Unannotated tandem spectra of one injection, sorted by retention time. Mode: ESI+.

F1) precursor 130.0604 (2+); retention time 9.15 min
strong (>30%): 84.0815
weak (<5%): 56.0504

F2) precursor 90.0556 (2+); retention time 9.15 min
strong (>30%): 72.0816 90.0555 72.0451
medium (5-30%): 73.0853 71.7391 70.0656 71.8560 64.4201 70.7010 71.7804

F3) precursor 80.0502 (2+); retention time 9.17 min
strong (>30%): 80.0502
weak (<5%): 53.0394

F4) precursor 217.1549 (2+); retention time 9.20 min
strong (>30%): 217.1547 84.0814 129.1024
medium (5-30%): 147.1129 130.0865 70.0661 154.1228 199.1438 98.0969
weak (<5%): 143.1180

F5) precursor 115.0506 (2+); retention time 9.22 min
strong (>30%): 73.0404 115.0506
medium (5-30%): 55.0188 70.0296 72.0452 98.0241 61.0405

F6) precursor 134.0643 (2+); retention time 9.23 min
strong (>30%): 116.0543 91.0589
medium (5-30%): 90.0557 78.4446 91.0530 107.8788 85.7657 78.4496 78.5797 88.0764

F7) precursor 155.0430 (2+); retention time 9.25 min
strong (>30%): 155.0428
medium (5-30%): 112.0374 75.6722 78.9980 86.2594 82.4701 94.6725 86.3489 75.6038 107.8776

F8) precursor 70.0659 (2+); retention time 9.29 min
strong (>30%): 70.0659
weak (<5%): 68.0501

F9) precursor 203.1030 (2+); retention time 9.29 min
strong (>30%): 100.0762
medium (5-30%): 186.0762 126.0915 185.1287 144.0656 186.1125 98.0606 125.1076
weak (<5%): 72.0451 115.0868

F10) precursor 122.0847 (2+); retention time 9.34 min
strong (>30%): 75.0764 122.0847

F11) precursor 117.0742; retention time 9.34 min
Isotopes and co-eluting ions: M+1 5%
strong (>30%): 71.0692 117.0744
medium (5-30%): 70.0659

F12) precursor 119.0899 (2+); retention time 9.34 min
strong (>30%): 73.0849
medium (5-30%): 72.0816 56.0585 119.0900 55.0551 71.0691

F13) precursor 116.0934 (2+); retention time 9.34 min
strong (>30%): 70.0659

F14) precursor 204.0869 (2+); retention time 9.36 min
strong (>30%): 138.0550 126.0552 144.0655
medium (5-30%): 168.0656 96.0449 186.0760 84.0450 101.0796 100.0761 204.0870

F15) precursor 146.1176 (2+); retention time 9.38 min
strong (>30%): 146.1176 101.0602
medium (5-30%): 55.0551 84.0814 128.1071 83.0498 59.0500
weak (<5%): 100.0761

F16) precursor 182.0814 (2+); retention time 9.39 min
strong (>30%): 136.0761 165.0547 109.0764 91.0548 95.0608
medium (5-30%): 136.0873 123.0442 119.0495 95.0499 147.0440

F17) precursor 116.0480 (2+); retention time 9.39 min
strong (>30%): 70.0659

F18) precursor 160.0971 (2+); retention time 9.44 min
strong (>30%): 160.0970 96.0814
medium (5-30%): 142.0864 114.0917 55.0551 100.0761
weak (<5%): 125.0596 79.0549 70.0659 98.0605

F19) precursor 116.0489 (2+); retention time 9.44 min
strong (>30%): 70.0660

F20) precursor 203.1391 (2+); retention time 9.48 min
strong (>30%): 100.0763 203.1393
medium (5-30%): 126.0916 185.1286 125.1076
weak (<5%): 72.0451 186.1125 58.0660 143.1180 98.0606

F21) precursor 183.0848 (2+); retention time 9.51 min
strong (>30%): 137.0794 166.0582 92.0582
medium (5-30%): 124.0477 120.0528 136.0760 148.0476 96.0531 91.0548 95.0498

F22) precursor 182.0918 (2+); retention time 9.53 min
strong (>30%): 136.0758 165.0548 91.0548
medium (5-30%): 123.0443 119.0494 95.0497 147.0442 182.0926 109.0764
weak (<5%): 95.0603

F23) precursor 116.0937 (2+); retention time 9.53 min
strong (>30%): 70.0659

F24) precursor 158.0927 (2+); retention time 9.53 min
strong (>30%): 158.0925 70.0659
medium (5-30%): 112.0872 117.0741
weak (<5%): 71.0693 116.0708 141.0660 85.0767 68.0503

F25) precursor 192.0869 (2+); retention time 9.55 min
strong (>30%): 145.0997 174.0856 146.0812 98.0783
medium (5-30%): 130.0677 127.0761 101.0697 192.0866 100.0761 156.0752

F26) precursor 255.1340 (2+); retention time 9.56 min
strong (>30%): 255.1340
medium (5-30%): 210.1126 126.0552 192.1020 84.0815 164.0708
weak (<5%): 67.0551 152.0708 86.0970 130.0865

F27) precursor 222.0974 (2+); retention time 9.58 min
strong (>30%): 138.0550 186.0761 204.0868 168.0656 126.0552 144.0656
medium (5-30%): 96.0449 84.0450 98.0605 60.0453

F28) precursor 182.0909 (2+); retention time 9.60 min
strong (>30%): 136.0759 165.0548 91.0549
medium (5-30%): 123.0444 119.0495 95.0498 147.0441 182.0936
weak (<5%): 109.0765 107.0496

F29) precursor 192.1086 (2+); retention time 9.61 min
strong (>30%): 145.0996 174.0853 98.0783
medium (5-30%): 146.0812 130.0678 127.0763 101.0697 192.1074 156.0749 100.0761

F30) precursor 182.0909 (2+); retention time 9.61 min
strong (>30%): 136.0759 165.0548 91.0548
medium (5-30%): 123.0443 119.0494 95.0497 147.0441 182.0934
weak (<5%): 109.0765 107.0497

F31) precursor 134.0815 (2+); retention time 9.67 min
strong (>30%): 88.0764
medium (5-30%): 70.0659 134.0810 116.0713

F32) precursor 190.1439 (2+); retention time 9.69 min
strong (>30%): 190.1438
medium (5-30%): 127.0951 85.0846 84.0815 60.0816 85.0655 144.1386 130.0863 126.0916 67.0551

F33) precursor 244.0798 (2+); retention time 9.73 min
strong (>30%): 244.0794
medium (5-30%): 70.0659 226.0690 147.0764
weak (<5%): 198.1240 84.0450 180.0659 227.1026 147.1126 78.0739

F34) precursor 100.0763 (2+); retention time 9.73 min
strong (>30%): 100.0762
medium (5-30%): 56.0503
weak (<5%): 82.0660 83.0862 55.0553 75.0189 78.4128 72.0817 71.9286 107.8807

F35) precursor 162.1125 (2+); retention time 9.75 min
strong (>30%): 162.1125
medium (5-30%): 103.0394 60.0816 85.0290 102.0918
weak (<5%): 57.0343 58.0660 59.0740

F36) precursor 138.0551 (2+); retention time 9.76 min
strong (>30%): 138.0550 96.0449
medium (5-30%): 69.0342 82.0659 97.0289 110.0603 68.0503

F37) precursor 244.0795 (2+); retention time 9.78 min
strong (>30%): 244.0792
medium (5-30%): 70.0659 226.0683 147.0765
weak (<5%): 84.0451 227.1034 85.9781 78.5821 84.0815 198.1249

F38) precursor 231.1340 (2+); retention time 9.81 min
strong (>30%): 185.1286 84.0815 231.1333 167.1180
medium (5-30%): 122.0966 70.0659 56.0504
weak (<5%): 116.0708 98.0603

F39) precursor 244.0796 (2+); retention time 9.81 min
strong (>30%): 244.0792
medium (5-30%): 70.0660 226.0687 147.0768
weak (<5%): 84.0449 77.6545 198.1239 124.0364 227.1039 143.0315

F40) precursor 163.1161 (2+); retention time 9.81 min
strong (>30%): 163.1160
medium (5-30%): 60.0817 104.0427 103.0393 61.0850
weak (<5%): 103.0950 86.0325 85.0290 146.0271 89.0603

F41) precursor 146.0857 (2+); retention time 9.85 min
strong (>30%): 87.0447 60.0816

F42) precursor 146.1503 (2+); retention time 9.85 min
strong (>30%): 87.0447 60.0816

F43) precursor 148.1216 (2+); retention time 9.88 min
strong (>30%): 148.1227 89.0488
medium (5-30%): 60.0816 88.0480 61.0849 74.0066
weak (<5%): 112.0760 87.0447 120.0116 130.0864

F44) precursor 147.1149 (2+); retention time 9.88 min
strong (>30%): 88.0480 87.0447 60.0816 61.0849

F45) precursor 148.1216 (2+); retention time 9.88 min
strong (>30%): 148.1228 89.0488
medium (5-30%): 60.0816 88.0480 61.0850 74.0067
weak (<5%): 87.0446 112.0762 120.0115 130.0866

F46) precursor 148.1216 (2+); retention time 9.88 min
strong (>30%): 148.1228 89.0488
medium (5-30%): 60.0816 88.0481 61.0850 74.0066
weak (<5%): 120.0115 112.0762 87.0447 130.0864

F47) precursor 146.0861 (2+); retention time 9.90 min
strong (>30%): 87.0447 60.0816

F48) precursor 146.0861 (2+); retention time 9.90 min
strong (>30%): 87.0447 60.0816

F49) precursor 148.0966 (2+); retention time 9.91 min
strong (>30%): 89.0488 60.0816 148.0977 88.0481
medium (5-30%): 74.0067 61.0850 120.0116 87.0446 112.0758 130.0863

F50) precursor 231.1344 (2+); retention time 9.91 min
strong (>30%): 185.1286 84.0815 231.1324
medium (5-30%): 167.1180 70.0660 122.0966 56.0504
weak (<5%): 214.1185 172.0969

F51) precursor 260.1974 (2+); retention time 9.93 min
strong (>30%): 84.0815 260.1969
medium (5-30%): 129.1025 243.1707 147.1129 56.0504
weak (<5%): 101.1079

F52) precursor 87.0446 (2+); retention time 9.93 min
strong (>30%): 87.0447
weak (<5%): 77.8343 77.8569 85.1231 77.8799 77.8525 77.8463 89.1299 85.0969 70.6988

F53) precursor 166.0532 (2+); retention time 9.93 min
strong (>30%): 74.0244 56.0504
medium (5-30%): 166.0533 75.0271 149.0268 102.0555 120.0811

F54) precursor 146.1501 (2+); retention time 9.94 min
strong (>30%): 87.0447 60.0816

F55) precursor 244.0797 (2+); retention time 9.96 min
strong (>30%): 244.0793
medium (5-30%): 226.0690 70.0659
weak (<5%): 147.0769 107.8860 203.0529 86.3689 84.6030 80.8906 64.4204

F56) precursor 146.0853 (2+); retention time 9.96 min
strong (>30%): 87.0447 60.0816

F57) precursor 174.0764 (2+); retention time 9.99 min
strong (>30%): 128.0708 174.0762 82.0659
medium (5-30%): 55.0551

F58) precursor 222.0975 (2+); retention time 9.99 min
strong (>30%): 138.0550 126.0551 186.0762 144.0656 204.0869 168.0655
medium (5-30%): 96.0450 84.0450 98.0604 60.0451

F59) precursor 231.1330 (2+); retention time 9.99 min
strong (>30%): 185.1286 84.0815
medium (5-30%): 167.1180 70.0659 172.0971 214.1192 122.0967 56.0504 171.1130 175.1192

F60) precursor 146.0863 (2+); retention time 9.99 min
strong (>30%): 87.0447 60.0816

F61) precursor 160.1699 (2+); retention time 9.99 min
strong (>30%): 101.0602 60.0816 55.0551
medium (5-30%): 83.0498 59.0500
weak (<5%): 58.0664

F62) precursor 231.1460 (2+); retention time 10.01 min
strong (>30%): 231.1425 185.1286 84.0815
medium (5-30%): 167.1181 70.0659 172.0968 214.1192 171.1129 175.1192 122.0967

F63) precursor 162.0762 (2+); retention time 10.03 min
strong (>30%): 60.0816 103.0395 85.0290 102.0918
medium (5-30%): 98.0606 116.0710 144.0657 57.0343 58.0659 59.0740

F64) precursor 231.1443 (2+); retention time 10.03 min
strong (>30%): 231.1472 185.1286 84.0815
medium (5-30%): 70.0659 167.1181 172.0970 214.1188 171.1129 122.0966 175.1192

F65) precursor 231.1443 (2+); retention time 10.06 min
strong (>30%): 231.1469 185.1285 84.0815
medium (5-30%): 70.0659 172.0966 167.1178 214.1187 171.1123 175.1185
weak (<5%): 158.0925

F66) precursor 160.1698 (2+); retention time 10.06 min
strong (>30%): 101.0602 60.0816 55.0551
medium (5-30%): 83.0498 59.0500
weak (<5%): 58.0662

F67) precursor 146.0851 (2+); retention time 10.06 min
strong (>30%): 87.0447 60.0816

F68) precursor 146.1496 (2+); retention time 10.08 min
strong (>30%): 87.0447 60.0817

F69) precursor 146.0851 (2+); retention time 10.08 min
strong (>30%): 87.0447 60.0816

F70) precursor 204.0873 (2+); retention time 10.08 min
strong (>30%): 138.0550 144.0656 126.0552 204.0863 84.0450 186.0755
medium (5-30%): 96.0449 168.0656 130.0500 98.0607

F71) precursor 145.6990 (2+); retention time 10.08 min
strong (>30%): 87.0447 60.0816

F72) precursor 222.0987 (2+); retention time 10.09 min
strong (>30%): 138.0550 126.0553 186.0760 144.0656 204.0867 168.0658 84.0451
medium (5-30%): 96.0450 60.0457 98.0614

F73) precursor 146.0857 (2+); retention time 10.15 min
strong (>30%): 87.0447 60.0816

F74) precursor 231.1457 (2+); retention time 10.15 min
strong (>30%): 231.1462 84.0815
medium (5-30%): 185.1284 70.0659 172.0967 214.1187 167.1179 171.1125 116.0708 95.0608

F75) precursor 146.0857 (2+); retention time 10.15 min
strong (>30%): 87.0447 60.0816

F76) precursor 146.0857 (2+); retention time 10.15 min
strong (>30%): 87.0447 60.0816

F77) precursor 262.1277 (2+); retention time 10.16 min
strong (>30%): 262.1286 85.0291
medium (5-30%): 60.0816 203.0550
weak (<5%): 101.0237 103.0394 144.1021 73.0291 57.0342 185.0438

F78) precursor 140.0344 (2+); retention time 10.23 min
strong (>30%): 140.0343 112.0397
weak (<5%): 94.0295

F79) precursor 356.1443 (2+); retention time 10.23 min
strong (>30%): 70.0660 148.0605 209.0923 181.0973 84.0451 356.1449
medium (5-30%): 102.0555 130.0500 338.1352
weak (<5%): 245.1143

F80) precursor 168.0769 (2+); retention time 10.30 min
strong (>30%): 95.0610 168.0769
medium (5-30%): 124.0871
weak (<5%): 126.0318

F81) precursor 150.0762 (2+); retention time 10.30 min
strong (>30%): 104.0711 150.0762 86.0607 132.0657
medium (5-30%): 58.0660 56.0504 114.0551 72.0452
weak (<5%): 133.0321 74.0610

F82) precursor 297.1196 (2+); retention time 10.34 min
strong (>30%): 180.0769 297.1194 134.0714
medium (5-30%): 107.0608

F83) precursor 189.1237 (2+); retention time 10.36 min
strong (>30%): 115.0869 70.0659
medium (5-30%): 171.1129 189.1234 172.0967 126.0916 116.0711 153.1025 84.0813 133.0975

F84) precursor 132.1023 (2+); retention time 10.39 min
strong (>30%): 86.0971 86.0606
medium (5-30%): 114.0554
weak (<5%): 132.1024 78.2883 85.8117 82.0369 103.5680 77.9451 76.4549

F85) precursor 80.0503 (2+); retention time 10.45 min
strong (>30%): 80.0502
weak (<5%): 53.0395

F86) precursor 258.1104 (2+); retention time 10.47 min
strong (>30%): 104.1075 258.1112 86.0971
medium (5-30%): 125.0000 103.1236 98.9847 60.0816 184.0737 128.1071 84.0815

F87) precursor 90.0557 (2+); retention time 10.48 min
strong (>30%): 72.0816 90.0557
medium (5-30%): 107.8851 73.0852 78.1790 81.6574 78.1494 108.7203 70.6990 85.4144

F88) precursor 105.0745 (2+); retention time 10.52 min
strong (>30%): 87.0638 105.0746
medium (5-30%): 59.0693 58.0379 96.2284 107.8784 87.0587 78.3048 74.9501 121.7893

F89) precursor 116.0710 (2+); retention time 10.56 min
strong (>30%): 70.0659 116.0709

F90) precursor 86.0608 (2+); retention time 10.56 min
strong (>30%): 57.0344 86.0607
medium (5-30%): 78.3114 74.9790 71.9265 78.3175 69.0705 71.9524 96.2202 69.0228

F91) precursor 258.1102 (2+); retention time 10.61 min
strong (>30%): 104.1075 86.0971 258.1104
medium (5-30%): 103.1235 125.0002 128.1072 184.0733 60.0817 98.9848
weak (<5%): 241.0819

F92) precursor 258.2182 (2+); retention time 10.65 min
strong (>30%): 258.2177 86.0971 104.1075 103.1234
medium (5-30%): 128.1071 125.0004 69.0707 156.1022 98.9847
weak (<5%): 184.0740

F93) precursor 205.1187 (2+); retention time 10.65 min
strong (>30%): 187.1079 141.1023 82.0658
medium (5-30%): 128.0708 170.0813 142.0864 55.0551 56.0505
weak (<5%): 74.0245

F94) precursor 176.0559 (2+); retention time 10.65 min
strong (>30%): 74.0244 84.0451 176.0557 116.0708 98.0605 148.0605 87.0448 140.0705
medium (5-30%): 112.0399 70.0659

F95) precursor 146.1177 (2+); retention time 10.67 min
strong (>30%): 146.1176 87.0447
medium (5-30%): 60.0816 82.0658 100.0762
weak (<5%): 128.0708 55.0551

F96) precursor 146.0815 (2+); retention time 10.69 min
strong (>30%): 87.0447 60.0816 146.0814
medium (5-30%): 82.0658 100.0762 128.0710 55.0550

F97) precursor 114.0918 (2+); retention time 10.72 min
strong (>30%): 114.0917
medium (5-30%): 79.0548
weak (<5%): 96.0811 69.0707 68.0502 82.4312 78.9282 78.9578 78.8897 86.3679

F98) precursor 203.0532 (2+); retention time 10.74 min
strong (>30%): 86.0971 84.0814 130.0864 185.1285 168.1019 103.1234
medium (5-30%): 203.0529 186.1126 69.0707 100.0398

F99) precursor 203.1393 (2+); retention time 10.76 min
strong (>30%): 203.1392 86.0971 84.0814
medium (5-30%): 130.0865 103.1235 185.1286 168.1020 69.0707 186.1125 100.0398

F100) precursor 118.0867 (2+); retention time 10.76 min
strong (>30%): 72.0816 101.0603
medium (5-30%): 55.0552 118.0866 83.0499 100.0762
weak (<5%): 77.9430 77.8460 85.0876 77.9559

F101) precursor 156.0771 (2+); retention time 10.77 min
strong (>30%): 110.0717 156.0769
medium (5-30%): 83.0610 93.0453 95.0610
weak (<5%): 82.0531 84.0814

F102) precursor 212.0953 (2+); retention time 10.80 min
strong (>30%): 212.0952
medium (5-30%): 58.0660
weak (<5%): 72.0815 123.0113 90.0919 88.0763 168.0688 59.0500

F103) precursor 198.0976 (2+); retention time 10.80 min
strong (>30%): 85.0291 145.0497 163.0601 91.0394 127.0394
medium (5-30%): 97.0285 61.0294 84.9360 77.6666 77.9496

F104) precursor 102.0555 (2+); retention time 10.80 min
strong (>30%): 56.0503
medium (5-30%): 102.0554 84.0451

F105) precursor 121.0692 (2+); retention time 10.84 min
strong (>30%): 75.0641 57.0537 103.0588 74.0608
medium (5-30%): 56.0503 121.0695
weak (<5%): 96.2258

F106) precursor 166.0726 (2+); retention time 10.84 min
strong (>30%): 166.0724
medium (5-30%): 120.0812
weak (<5%): 151.0485 125.0461 82.0406 125.0764 138.0775 103.0549 121.0513 97.0513

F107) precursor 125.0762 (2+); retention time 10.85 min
strong (>30%): 78.0679 60.0574
medium (5-30%): 107.0659 125.0768
weak (<5%): 89.0555

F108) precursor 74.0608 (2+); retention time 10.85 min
strong (>30%): 74.0608 56.0504 57.0344

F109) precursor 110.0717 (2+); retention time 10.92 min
strong (>30%): 110.0717 83.0611
medium (5-30%): 93.0453 56.0503
weak (<5%): 81.0454

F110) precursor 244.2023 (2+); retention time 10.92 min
strong (>30%): 244.2020
medium (5-30%): 114.0917 100.0762 203.0526 72.0814
weak (<5%): 89.1078 128.1072 86.0970 227.1755 58.0661

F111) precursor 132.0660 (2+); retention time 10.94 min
strong (>30%): 90.0556
medium (5-30%): 86.0607 86.0971 68.0502
weak (<5%): 87.0559

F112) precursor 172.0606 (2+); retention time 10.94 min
strong (>30%): 172.0605 126.0552 98.0606
medium (5-30%): 80.0502 55.0551 144.0658 128.0706 108.0450 53.0395
weak (<5%): 82.0660

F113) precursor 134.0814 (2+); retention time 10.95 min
strong (>30%): 134.0813 99.0447
medium (5-30%): 117.0551 71.0500 68.0504 98.0608 116.0714 77.6243
weak (<5%): 96.2274 88.0762

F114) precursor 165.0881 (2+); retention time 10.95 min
strong (>30%): 118.0795 165.0881
medium (5-30%): 89.0685 100.0561 102.0717 88.0607

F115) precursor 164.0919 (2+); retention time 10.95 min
strong (>30%): 146.0812 164.0931 117.0748 82.0658 100.0762 128.0709
medium (5-30%): 83.0498 100.0249 118.0871 74.0244

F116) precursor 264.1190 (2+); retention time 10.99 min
strong (>30%): 264.1192 132.0770
medium (5-30%): 90.0556

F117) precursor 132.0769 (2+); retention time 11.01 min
strong (>30%): 90.0556 132.0768
weak (<5%): 86.0605 87.0559

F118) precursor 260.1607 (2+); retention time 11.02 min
strong (>30%): 260.1605 86.0971 103.1234
medium (5-30%): 242.1497 172.1444 200.1390 218.1504 70.0294 69.0707 155.1174

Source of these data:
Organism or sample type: Homo sapiens
MS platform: Thermo Q Exactive HF hybrid Orbitrap
Time: infancy
Clinical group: not peanut allergic (tolerant)
Material: feces
This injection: allergic infant: Tolerant infant; chromatography: HILIC; SeQuant ZIC-pHILIC (150 x 2.1 mm,5um)
Title: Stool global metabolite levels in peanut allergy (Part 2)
